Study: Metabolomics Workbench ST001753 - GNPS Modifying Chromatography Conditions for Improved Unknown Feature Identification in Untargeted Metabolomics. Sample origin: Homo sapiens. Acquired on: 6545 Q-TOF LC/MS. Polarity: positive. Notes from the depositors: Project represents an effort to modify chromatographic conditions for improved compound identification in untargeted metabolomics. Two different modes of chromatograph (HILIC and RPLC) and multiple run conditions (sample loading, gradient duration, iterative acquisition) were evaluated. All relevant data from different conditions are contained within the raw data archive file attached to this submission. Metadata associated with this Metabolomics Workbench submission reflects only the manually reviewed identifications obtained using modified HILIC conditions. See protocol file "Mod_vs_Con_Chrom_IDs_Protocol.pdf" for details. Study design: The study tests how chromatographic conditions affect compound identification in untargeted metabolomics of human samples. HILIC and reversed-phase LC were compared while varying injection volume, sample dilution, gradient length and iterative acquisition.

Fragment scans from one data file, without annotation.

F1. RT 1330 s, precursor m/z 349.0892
mzs = np.array([43.0184, 86.0950, 127.0001, 140.0786, 157.0091, 162.0885, 175.0648, 175.1173, 181.0077, 189.9934, 199.0224, 200.9811, 201.0311, 201.0767, 213.0126, 220.0401, 220.9626, 224.0903, 226.1171, 230.8944, 237.1423, 243.1096, 244.1098, 251.1205, 252.1526, 255.1058, 256.7889, 269.1259, 271.1044, 289.0073, 303.1232, 305.1868, 311.7981, 321.1664, 324.7223, 331.1372])
intensities = np.array([100, 57, 33, 20, 32, 66, 42, 34, 44, 55, 72, 28, 47, 26, 32, 30, 24, 30, 34, 47, 46, 75, 22, 24, 62, 29, 24, 38, 35, 46, 23, 58, 19, 31, 37, 18])

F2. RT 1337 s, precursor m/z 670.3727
mzs = np.array([60.0455, 129.1021, 147.0732, 147.1099, 173.0865, 213.1560, 216.0999, 316.1674, 321.1938, 324.1492, 325.0418, 329.1799, 333.1862, 370.1252, 389.9710, 413.1707, 437.1980, 441.2754, 457.2473, 475.1408, 497.7644, 528.2415, 548.2489, 560.2896, 560.7535, 562.8242, 583.8359, 588.3040, 638.3129, 649.2343, 653.3261, 656.3405, 657.3375, 662.5483, 664.6868, 670.3693])
intensities = np.array([9, 15, 4, 5, 6, 7, 7, 4, 6, 3, 6, 8, 5, 5, 4, 5, 5, 8, 5, 3, 4, 7, 6, 5, 6, 4, 4, 3, 4, 4, 4, 20, 4, 6, 4, 100])

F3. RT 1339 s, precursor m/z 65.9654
mzs = np.array([40.0263, 65.9658])
intensities = np.array([20, 100])

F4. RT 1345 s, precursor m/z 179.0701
mzs = np.array([57.0358, 58.9949, 76.0235, 79.0174, 79.0531, 81.0721, 81.0978, 95.0116, 95.0835, 95.1180, 105.0680, 110.0024, 116.0425, 117.0671, 119.0481, 120.9743, 121.0279, 132.9010, 146.9176, 161.0549, 161.1342])
intensities = np.array([11, 39, 3, 14, 64, 70, 4, 16, 100, 4, 30, 29, 6, 19, 34, 30, 67, 63, 29, 63, 37])

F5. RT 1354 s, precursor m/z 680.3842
mzs = np.array([87.0548, 129.1012, 157.0933, 173.1266, 216.0910, 228.1293, 273.1566, 328.1600, 345.1746, 456.2494, 490.0617, 508.1107, 513.8093, 514.2440, 515.2650, 536.3541, 539.8056, 554.9599, 561.2935, 571.2404, 579.3335, 586.3546, 591.0908, 601.7027, 613.8605, 620.8038, 628.8530, 634.4482, 637.3524, 644.1584, 670.8273, 671.3666, 672.3810, 672.8425, 675.0378, 680.3839])
intensities = np.array([2, 8, 3, 6, 3, 4, 2, 3, 4, 3, 3, 2, 2, 3, 3, 2, 2, 7, 6, 4, 2, 2, 3, 2, 3, 6, 5, 3, 2, 2, 3, 4, 4, 6, 4, 100])

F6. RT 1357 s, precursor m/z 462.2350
mzs = np.array([56.0488, 70.0644, 75.0128, 84.0441, 84.0801, 86.0966, 100.1118, 102.0540, 110.0701, 118.9908, 131.0818, 147.1125, 177.1099, 187.1370, 189.1106, 195.0687, 237.0860, 238.0892, 251.9265, 282.9514, 285.1241, 293.1175, 299.9704, 313.1861, 316.1624, 337.8444, 352.1472, 367.6710, 376.9600, 388.1846, 396.9879, 439.7164, 440.7187, 444.2177, 447.2006, 462.2295])
intensities = np.array([88, 100, 79, 54, 58, 62, 57, 56, 81, 49, 41, 50, 38, 56, 62, 43, 86, 59, 36, 43, 45, 63, 44, 47, 79, 42, 82, 42, 57, 75, 68, 67, 71, 64, 91, 64])

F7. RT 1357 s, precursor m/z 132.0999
mzs = np.array([42.0351, 43.0173, 44.0506, 44.9909, 46.9872, 51.9410, 55.9346, 56.0491, 58.9338, 59.9203, 62.9818, 66.0340, 67.9353, 71.9272, 77.0387, 79.0529, 86.0957, 88.0123, 88.9547, 90.9026, 90.9761, 99.9250, 104.0484, 117.0585])
intensities = np.array([5, 5, 8, 6, 17, 3, 16, 4, 6, 3, 23, 5, 100, 2, 4, 3, 4, 5, 4, 22, 9, 6, 9, 13])

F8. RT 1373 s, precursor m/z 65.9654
mzs = np.array([40.0308, 40.0601, 65.9647])
intensities = np.array([100, 4, 30])

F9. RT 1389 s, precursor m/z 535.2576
mzs = np.array([70.0655, 72.0810, 86.0959, 88.0395, 95.0481, 110.0689, 129.0956, 219.1269, 221.0801, 228.0968, 254.1578, 281.0506, 286.1294, 297.1586, 326.1606, 352.1852, 367.1712, 382.0775, 426.1873, 430.1500, 435.1914, 444.2751, 445.6685, 453.1304, 463.0735, 468.1919, 468.7212, 471.9311, 482.7234, 498.0989, 503.1041, 521.7351, 524.2862, 526.2586, 526.7391, 535.2568])
intensities = np.array([6, 15, 12, 11, 13, 6, 7, 6, 5, 6, 6, 12, 5, 6, 5, 6, 10, 8, 9, 8, 10, 7, 9, 9, 9, 5, 12, 8, 9, 5, 10, 8, 7, 9, 12, 100])

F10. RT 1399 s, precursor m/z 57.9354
mzs = np.array([42.0345, 43.0421, 55.9350, 57.9352])
intensities = np.array([43, 24, 9, 100])

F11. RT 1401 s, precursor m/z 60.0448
mzs = np.array([42.0352, 43.0189, 44.0132, 44.0504, 45.0589, 60.0441])
intensities = np.array([17, 18, 4, 100, 6, 4])

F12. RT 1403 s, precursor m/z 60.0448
mzs = np.array([41.0268, 42.0346, 43.0178, 44.0501, 45.0576])
intensities = np.array([5, 4, 20, 100, 16])

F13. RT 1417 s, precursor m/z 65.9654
mzs = np.array([65.9653, 66.1627])
intensities = np.array([100, 4])

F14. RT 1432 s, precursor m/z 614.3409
mzs = np.array([112.0880, 129.0987, 192.1127, 194.1252, 195.1117, 237.1207, 251.1475, 252.1310, 254.1554, 271.0515, 311.1400, 361.1830, 397.0773, 438.2327, 458.2343, 502.6096, 526.7533, 527.3099, 527.7585, 530.3061, 531.7426, 534.1692, 538.1985, 538.7559, 553.2316, 553.7198, 554.0327, 554.2423, 567.2486, 569.6784, 580.7001, 582.2068, 596.3286, 596.7259, 597.3088, 614.3378])
intensities = np.array([7, 3, 3, 3, 4, 7, 5, 5, 4, 3, 3, 5, 3, 4, 3, 2, 2, 3, 4, 3, 3, 3, 5, 3, 3, 6, 5, 7, 6, 4, 2, 4, 7, 3, 11, 100])

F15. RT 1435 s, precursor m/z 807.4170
mzs = np.array([193.0793, 217.0822, 302.1470, 359.1950, 489.1158, 530.7742, 531.2741, 531.7822, 543.7394, 550.2473, 552.2721, 556.7464, 560.2432, 569.2362, 577.5950, 582.7045, 585.1968, 591.7078, 605.1694, 620.7125, 624.7296, 670.6877, 686.7858, 691.2904, 699.2949, 702.0494, 715.4079, 738.1310, 742.7838, 747.3763, 752.2093, 761.7056, 761.7682, 767.8959, 776.2247, 807.4081])
intensities = np.array([8, 1, 1, 4, 3, 5, 6, 5, 1, 3, 3, 2, 3, 3, 3, 1, 1, 1, 3, 1, 3, 5, 5, 1, 2, 4, 5, 1, 3, 5, 1, 7, 1, 1, 5, 100])

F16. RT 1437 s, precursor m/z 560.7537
mzs = np.array([56.0484, 104.0508, 112.0873, 129.0937, 130.1160, 203.1371, 284.1283, 327.1359, 353.0705, 373.1862, 385.1618, 387.1829, 390.2127, 391.1982, 408.6700, 468.1996, 469.1423, 483.6758, 488.2574, 505.3149, 510.7991, 515.7333, 516.2292, 517.6906, 521.7193, 522.2964, 525.2360, 526.7426, 527.2604, 527.7668, 531.2957, 543.2888, 545.7435, 546.1932, 546.2448, 546.7476])
intensities = np.array([3, 4, 4, 4, 3, 6, 3, 3, 3, 4, 4, 3, 5, 4, 7, 6, 3, 3, 3, 7, 4, 6, 15, 3, 4, 4, 4, 5, 6, 5, 7, 3, 100, 3, 56, 21])

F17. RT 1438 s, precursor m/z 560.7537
mzs = np.array([45.0340, 112.0865, 136.0765, 157.1049, 174.0889, 183.1450, 240.1437, 241.0777, 245.0735, 247.1112, 333.1165, 344.1682, 434.1515, 436.1985, 437.1649, 443.1249, 446.1911, 462.2137, 467.6938, 483.6514, 505.2252, 505.7256, 515.7310, 516.2319, 523.4501, 524.7311, 530.7203, 531.2707, 537.7228, 545.2307, 545.7458, 546.2468, 546.5238, 548.0942, 551.2780, 551.7390])
intensities = np.array([7, 5, 9, 10, 4, 4, 5, 4, 4, 4, 5, 4, 5, 5, 7, 6, 4, 5, 16, 8, 5, 8, 15, 11, 4, 4, 6, 13, 6, 18, 100, 68, 4, 4, 12, 5])

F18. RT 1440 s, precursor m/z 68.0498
mzs = np.array([40.0185, 41.0385, 41.0999, 41.2206, 51.9393, 68.0503])
intensities = np.array([72, 100, 21, 6, 13, 58])

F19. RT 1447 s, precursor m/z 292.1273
mzs = np.array([56.9434, 60.0453, 81.0338, 84.0796, 110.0680, 111.0829, 114.0540, 120.0815, 121.0292, 122.0576, 130.0665, 132.0662, 138.0547, 145.0589, 160.0595, 163.9920, 165.8738, 167.0321, 177.1011, 178.1010, 179.0322, 192.0605, 201.0297, 205.0960, 220.1267, 241.0273, 256.1023, 274.0946])
intensities = np.array([11, 32, 2, 3, 10, 6, 3, 100, 6, 6, 4, 14, 3, 2, 14, 7, 7, 9, 58, 2, 2, 3, 2, 8, 7, 8, 3, 3])

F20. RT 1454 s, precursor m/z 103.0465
mzs = np.array([43.9843, 44.9921, 45.0343, 46.9869, 47.0690, 51.0242, 55.0534, 55.9353, 57.9353, 60.0010, 72.9379, 74.9388, 77.0394, 84.9974])
intensities = np.array([3, 11, 39, 7, 7, 17, 4, 8, 10, 2, 14, 11, 100, 3])

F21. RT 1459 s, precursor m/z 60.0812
mzs = np.array([42.0347, 43.0182, 43.0377, 43.0683, 44.0503, 45.0578, 45.2275, 60.0813])
intensities = np.array([17, 50, 11, 3, 100, 11, 2, 25])

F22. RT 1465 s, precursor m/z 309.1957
mzs = np.array([45.0343, 59.0126, 59.0503, 89.0599, 113.0909, 120.0516, 127.0359, 131.0522, 133.0845, 137.0721, 150.0558, 152.9966, 154.0621, 156.0088, 171.9554, 175.0855, 183.0374, 194.0812, 196.0463, 199.0368, 200.0281, 204.9897, 219.9085, 221.0836, 223.1529, 229.0504, 233.0200, 233.1110, 238.0487, 250.1399, 251.1246, 255.0062, 262.9987, 280.0606, 291.1483, 303.7339])
intensities = np.array([100, 5, 8, 31, 7, 5, 5, 4, 5, 5, 5, 4, 6, 9, 6, 12, 4, 4, 9, 12, 9, 5, 7, 4, 6, 7, 4, 9, 7, 4, 10, 4, 6, 9, 5, 8])

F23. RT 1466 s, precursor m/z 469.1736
mzs = np.array([70.0638, 72.0822, 84.0465, 104.0484, 130.0636, 133.0597, 144.0803, 205.0118, 205.1003, 209.0986, 235.1254, 249.0456, 250.0403, 255.1411, 271.0764, 277.0726, 293.1357, 296.9894, 317.1483, 330.0893, 334.1440, 338.1026, 342.1754, 346.2021, 348.8416, 354.0434, 356.1339, 377.1790, 381.1207, 393.8535, 398.1636, 425.0595, 425.1396, 439.1476, 448.5030, 469.1716])
intensities = np.array([5, 7, 16, 3, 7, 10, 5, 12, 4, 10, 11, 7, 6, 4, 6, 4, 4, 4, 5, 8, 16, 3, 12, 8, 8, 4, 15, 4, 5, 9, 6, 10, 9, 3, 7, 100])

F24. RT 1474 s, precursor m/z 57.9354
mzs = np.array([42.0350, 43.0428, 57.9351])
intensities = np.array([31, 21, 100])

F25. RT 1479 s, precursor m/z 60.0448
mzs = np.array([42.0348, 43.0192, 44.0501, 45.0581])
intensities = np.array([7, 16, 100, 39])

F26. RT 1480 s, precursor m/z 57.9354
mzs = np.array([42.0342, 43.0422, 56.0489, 57.9348])
intensities = np.array([40, 12, 7, 100])

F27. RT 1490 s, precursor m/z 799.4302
mzs = np.array([159.0918, 187.0768, 210.0836, 274.0900, 274.1856, 326.1269, 372.1862, 430.1757, 433.0492, 481.2005, 562.6156, 569.2032, 572.8501, 576.9866, 587.2709, 611.1194, 646.3467, 652.6923, 700.0126, 706.8007, 714.2659, 716.6641, 753.9549, 767.4113, 782.9901, 791.0616, 791.3125, 793.7897, 799.4290])
intensities = np.array([5, 2, 11, 3, 17, 7, 4, 6, 4, 4, 2, 1, 2, 8, 3, 2, 3, 2, 5, 2, 6, 6, 2, 3, 3, 12, 3, 4, 100])

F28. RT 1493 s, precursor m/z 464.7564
mzs = np.array([70.0664, 106.0630, 115.0883, 116.0688, 120.0806, 121.0866, 129.1013, 175.1162, 194.1158, 216.0943, 217.1349, 226.1498, 227.1524, 231.0408, 234.1494, 244.1546, 253.0961, 267.1483, 268.1497, 279.1757, 288.1053, 295.1441, 296.1454, 306.1436, 309.6858, 317.6888, 325.2240, 330.2145, 356.0671, 365.6989, 373.2147, 390.2443, 391.7111, 396.2102, 400.2218, 447.8310])
intensities = np.array([5, 3, 2, 2, 100, 3, 4, 8, 3, 2, 5, 4, 3, 3, 2, 11, 4, 43, 4, 3, 3, 13, 3, 2, 5, 12, 3, 3, 3, 2, 3, 4, 2, 2, 2, 3])

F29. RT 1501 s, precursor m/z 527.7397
mzs = np.array([57.0351, 70.0655, 103.0605, 110.0713, 119.0478, 120.0815, 141.0162, 142.9683, 157.0996, 159.0859, 195.0746, 212.0660, 217.1323, 225.0926, 252.0848, 263.1387, 264.1425, 281.1648, 305.1312, 372.1674, 398.6957, 400.1952, 414.2420, 421.6954, 422.1966, 422.7016, 443.1215, 448.1817, 453.7663, 454.2118, 470.2242, 471.1985, 479.2082, 484.2011, 518.7423, 527.7424])
intensities = np.array([6, 100, 8, 37, 9, 7, 13, 8, 7, 9, 6, 7, 20, 7, 7, 89, 8, 7, 5, 5, 12, 6, 6, 9, 10, 10, 14, 7, 9, 11, 7, 6, 11, 11, 10, 10])

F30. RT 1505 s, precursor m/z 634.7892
mzs = np.array([70.0632, 84.0803, 129.1034, 141.1043, 187.1087, 242.0684, 263.0754, 263.1358, 275.1975, 302.1263, 350.1433, 396.0109, 397.1604, 448.1199, 482.1184, 504.2161, 519.2443, 520.2695, 527.7399, 528.2440, 530.1887, 532.1819, 537.8426, 542.0502, 545.8815, 559.3484, 568.0941, 577.2454, 586.4763, 589.3292, 591.2574, 618.5378, 620.5330, 631.0414, 631.2895, 634.7867])
intensities = np.array([19, 26, 9, 18, 54, 23, 16, 70, 29, 16, 14, 8, 11, 9, 9, 10, 13, 18, 27, 46, 9, 9, 15, 8, 15, 9, 10, 8, 16, 9, 8, 10, 25, 25, 27, 100])

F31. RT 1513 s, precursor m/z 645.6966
mzs = np.array([83.0625, 84.0817, 85.0842, 102.0680, 124.0854, 129.1025, 130.1044, 139.0849, 169.0772, 175.1200, 216.1322, 231.1140, 298.1326, 365.7305, 370.7157, 375.3339, 382.1888, 465.1202, 487.2894, 487.7930, 506.5140, 521.2449, 544.2928, 573.6389, 573.6622, 574.3206, 580.3337, 580.8204, 606.8283, 621.3287, 628.0162, 628.2118, 631.6714, 635.3549, 640.3459, 645.6964])
intensities = np.array([3, 5, 7, 5, 3, 12, 5, 4, 3, 4, 22, 5, 3, 7, 4, 5, 3, 3, 3, 3, 4, 3, 2, 3, 3, 3, 5, 3, 3, 4, 3, 3, 3, 6, 7, 100])

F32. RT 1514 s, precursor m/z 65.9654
mzs = np.array([56.9650, 56.9922, 65.9653])
intensities = np.array([18, 1, 100])

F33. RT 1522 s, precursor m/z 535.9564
mzs = np.array([86.0957, 110.0732, 112.0882, 130.0652, 145.1000, 147.0636, 159.0920, 167.0947, 175.1192, 176.1172, 179.0696, 212.1071, 239.1107, 281.0501, 309.1797, 309.6835, 340.1794, 360.1114, 375.1452, 395.2133, 402.2229, 415.0262, 464.2290, 466.2467, 466.7473, 486.2364, 497.9745, 502.2737, 503.9317, 520.7552, 521.2466, 521.2766, 522.7995, 529.9421, 530.6157, 535.9555])
intensities = np.array([40, 25, 40, 22, 23, 37, 59, 23, 67, 22, 36, 24, 23, 42, 32, 22, 27, 27, 28, 40, 37, 27, 28, 22, 30, 38, 29, 36, 31, 52, 31, 42, 28, 48, 39, 100])

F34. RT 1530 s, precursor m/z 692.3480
mzs = np.array([84.0793, 129.1030, 159.0775, 198.1198, 223.1530, 224.1591, 236.1290, 278.0921, 407.1400, 432.6903, 511.2253, 577.2351, 586.2081, 631.3958, 635.6486, 646.3887, 655.6556, 657.6757, 657.9813, 661.6675, 667.6654, 667.9902, 672.0062, 672.3365, 677.3339, 677.6790, 678.0078, 678.3350, 678.6433, 682.3445, 682.6879, 685.6194, 686.6663, 687.0130, 687.3538, 692.3499])
intensities = np.array([6, 13, 5, 13, 9, 8, 7, 7, 7, 7, 6, 5, 7, 5, 9, 6, 9, 5, 6, 7, 11, 5, 21, 14, 6, 25, 30, 27, 5, 19, 16, 11, 10, 19, 6, 100])

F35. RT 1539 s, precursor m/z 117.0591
mzs = np.array([44.9922, 55.9348, 60.9867, 67.9345, 71.9296, 72.9373, 72.9861, 84.9374, 88.9317, 89.0378, 90.0477, 115.0548, 117.0569])
intensities = np.array([5, 6, 9, 4, 100, 62, 2, 8, 19, 3, 7, 2, 7])

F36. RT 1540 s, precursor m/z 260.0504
mzs = np.array([70.9814, 86.0940, 87.0014, 125.8833, 130.0652, 130.8650, 130.9921, 131.0645, 140.0187, 156.9881, 165.8697, 170.8754, 175.0013, 181.8703, 181.9956, 186.0267, 186.8635, 188.0244, 198.0545, 198.9993, 213.8630, 215.1245, 216.0540, 227.9536, 228.0358, 245.1262])
intensities = np.array([6, 2, 20, 22, 100, 2, 91, 15, 12, 5, 10, 10, 12, 4, 12, 21, 7, 8, 10, 9, 18, 3, 32, 8, 5, 12])

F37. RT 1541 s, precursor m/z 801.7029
mzs = np.array([147.1109, 157.0566, 190.0843, 301.1171, 302.1187, 329.0638, 360.1417, 498.1853, 549.2555, 571.2643, 616.6786, 617.2522, 632.3274, 642.3139, 655.2898, 658.7756, 664.3293, 671.6527, 674.3771, 674.6266, 674.7000, 675.0388, 675.3677, 677.7186, 682.3261, 706.6484, 715.8397, 731.3026, 741.3491, 745.3083, 756.1241, 768.7662, 771.8306, 774.4045, 795.4346, 796.0148])
intensities = np.array([6, 8, 6, 24, 10, 10, 9, 12, 6, 9, 13, 7, 10, 6, 7, 7, 6, 11, 100, 12, 59, 94, 9, 13, 6, 12, 12, 9, 7, 7, 6, 20, 8, 15, 7, 17])

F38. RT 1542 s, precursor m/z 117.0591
mzs = np.array([44.9921, 52.9400, 55.9344, 60.9865, 67.9349, 71.9296, 72.9372, 72.9868, 84.9380, 88.9321, 89.0386, 90.0469, 91.0537, 117.0583])
intensities = np.array([3, 3, 3, 5, 7, 100, 59, 4, 9, 20, 4, 12, 3, 6])

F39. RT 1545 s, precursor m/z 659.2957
mzs = np.array([84.0805, 101.0690, 288.1281, 382.6655, 388.1267, 415.1602, 536.7420, 537.7435, 540.2391, 555.7601, 556.0792, 557.5035, 570.2491, 570.7518, 582.2435, 585.2510, 585.7649, 586.6834, 605.7715, 606.7520, 619.2684, 620.7632, 626.2712, 629.2819, 629.7643, 635.2829, 635.7859, 643.7875, 644.2880, 644.7878, 645.2864, 650.2888, 650.7758, 651.2787, 655.0994, 659.2922])
intensities = np.array([6, 7, 10, 7, 12, 6, 8, 6, 10, 6, 12, 7, 23, 15, 5, 6, 10, 6, 8, 10, 13, 7, 8, 8, 7, 6, 8, 9, 26, 22, 14, 13, 10, 7, 14, 100])

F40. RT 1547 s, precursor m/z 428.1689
mzs = np.array([70.0640, 99.0555, 99.0800, 100.1105, 101.0239, 111.0733, 141.0707, 154.0452, 179.0689, 180.0748, 181.0806, 183.1494, 193.0836, 201.0510, 213.1547, 215.1393, 221.0747, 230.1124, 239.0897, 240.0943, 257.0783, 270.1387, 296.1492, 298.1077, 325.1618, 333.9420, 335.1677, 349.0600, 351.1060, 356.1179, 365.1010, 399.0446])
intensities = np.array([3, 3, 3, 3, 3, 5, 3, 2, 24, 4, 2, 2, 20, 6, 3, 6, 6, 2, 100, 6, 2, 2, 3, 2, 2, 2, 3, 2, 6, 3, 2, 3])
